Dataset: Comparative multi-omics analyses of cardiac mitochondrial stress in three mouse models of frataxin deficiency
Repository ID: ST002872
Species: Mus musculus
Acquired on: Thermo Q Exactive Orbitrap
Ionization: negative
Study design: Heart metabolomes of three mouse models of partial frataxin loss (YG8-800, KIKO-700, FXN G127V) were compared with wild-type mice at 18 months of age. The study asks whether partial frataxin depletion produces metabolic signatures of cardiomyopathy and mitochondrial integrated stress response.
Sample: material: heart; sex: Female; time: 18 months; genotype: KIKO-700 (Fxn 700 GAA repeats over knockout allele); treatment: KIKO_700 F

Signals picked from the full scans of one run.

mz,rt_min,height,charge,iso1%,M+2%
94.981,6.96,1.5e4,-,-,-
200.056,6.96,1.3e4,-,-,-
344.132,6.98,8.1e4,-,-,-
213.124,6.98,6.1e4,-,-,-
199.049,6.98,3.4e4,-,-,-
420.118,6.98,3.1e4,-,-,-
404.141,6.98,2.1e4,-,-,-
136.015,6.98,2.0e4,-,-,-
223.093,6.98,2.0e4,-,-,-
465.245,6.98,2.0e4,-,-,-
195.041,6.98,1.8e4,-,-,-
185.045,6.98,1.5e4,-,-,-
173.056,6.98,1.4e4,-,-,-
125.047,6.98,1.4e4,-,-,-
153.055,6.98,1.4e4,-,-,-
212.090,7.00,1.1e5,1,12,-
218.140,7.00,1.0e5,-,-,-
169.098,7.00,8.8e4,-,-,-
325.107,7.00,8.4e4,-,-,-
226.012,7.00,7.9e4,-,-,-
137.987,7.00,5.5e4,-,-,-
128.040,7.00,2.4e4,-,-,-
547.248,7.00,2.1e4,-,-,-
154.037,7.00,2.1e4,-,-,-
180.066,7.00,2.0e4,-,-,-
215.065,7.00,1.9e4,-,-,-
145.062,7.00,1.8e4,-,-,-
163.072,7.00,1.7e4,-,-,-
150.003,7.00,1.6e4,-,-,-
234.033,7.00,1.6e4,-,-,-
141.067,7.00,1.3e4,-,-,-
160.061,7.02,7.7e4,-,-,-
210.983,7.02,6.8e4,-,-,-
288.076,7.02,5.1e4,-,-,-
272.099,7.02,4.2e4,-,-,-
284.111,7.02,2.1e4,-,-,-
125.900,7.02,1.8e4,-,-,-
191.046,7.02,1.7e4,-,-,-
152.012,7.02,1.4e4,-,-,-
175.061,7.02,1.4e4,-,-,-
179.014,7.02,1.4e4,-,-,-
184.098,7.04,7.4e4,-,-,-
228.009,7.04,3.2e4,-,-,-
134.074,7.04,2.3e4,-,-,-
242.007,7.04,2.3e4,-,-,-
151.008,7.04,2.3e4,-,-,-
320.088,7.04,1.9e4,-,-,-
119.030,7.04,1.8e4,-,-,-
228.000,7.04,1.7e4,-,-,-
360.097,7.04,1.4e4,-,-,-
125.044,7.04,1.4e4,-,-,-
130.048,7.06,2.3e4,-,-,-
166.025,7.06,1.6e4,-,-,-
205.025,7.06,1.5e4,-,-,-
192.990,7.06,1.4e4,-,-,-
110.976,7.08,8.4e4,-,-,-
178.978,7.08,1.2e4,-,-,-
470.189,7.10,9.0e4,1,24,-
552.192,7.10,4.1e4,-,-,-
165.055,7.10,1.8e4,-,-,-
307.105,7.10,1.8e4,-,-,-
185.012,7.10,1.5e4,-,-,-
168.989,7.10,1.5e4,-,-,-
738.269,7.12,1.9e4,-,-,-
145.041,7.12,1.5e4,-,-,-
119.039,7.14,1.9e4,-,-,-
384.152,7.16,2.9e4,-,-,-
162.056,7.16,1.8e4,-,-,-
152.038,7.16,1.5e4,-,-,-
267.190,7.18,2.2e4,-,-,-
127.034,7.18,1.3e4,-,-,-
216.087,7.18,1.3e4,-,-,-
173.118,7.18,1.3e4,-,-,-
303.081,7.20,5.6e4,-,-,-
754.264,7.20,3.2e4,-,-,-
219.007,7.20,2.2e4,-,-,-
318.028,7.20,2.2e4,-,-,-
131.054,7.20,1.6e4,-,-,-
268.070,7.23,1.4e5,-,-,-
300.106,7.23,8.6e4,-,-,-
146.082,7.23,6.2e4,-,-,-
633.121,7.23,5.6e4,1,29,-
825.216,7.23,4.7e4,-,-,-
847.197,7.23,2.8e4,-,-,-
219.101,7.23,2.7e4,-,-,-
190.051,7.23,2.7e4,-,-,-
715.124,7.23,2.3e4,-,-,-
172.025,7.23,2.1e4,-,-,-
798.227,7.23,1.7e4,-,-,-
132.038,7.23,1.6e4,-,-,-
241.035,7.23,1.4e4,-,-,-
392.120,7.25,1.0e5,1,20,-
352.051,7.25,8.0e4,-,-,-
325.032,7.25,6.4e4,-,-,-
803.234,7.25,5.2e4,1,46,-
94.990,7.25,3.9e4,-,-,-
571.130,7.25,3.6e4,-,-,-
376.092,7.25,3.1e4,-,-,-
776.245,7.25,2.9e4,-,-,-
459.196,7.25,2.0e4,-,-,-
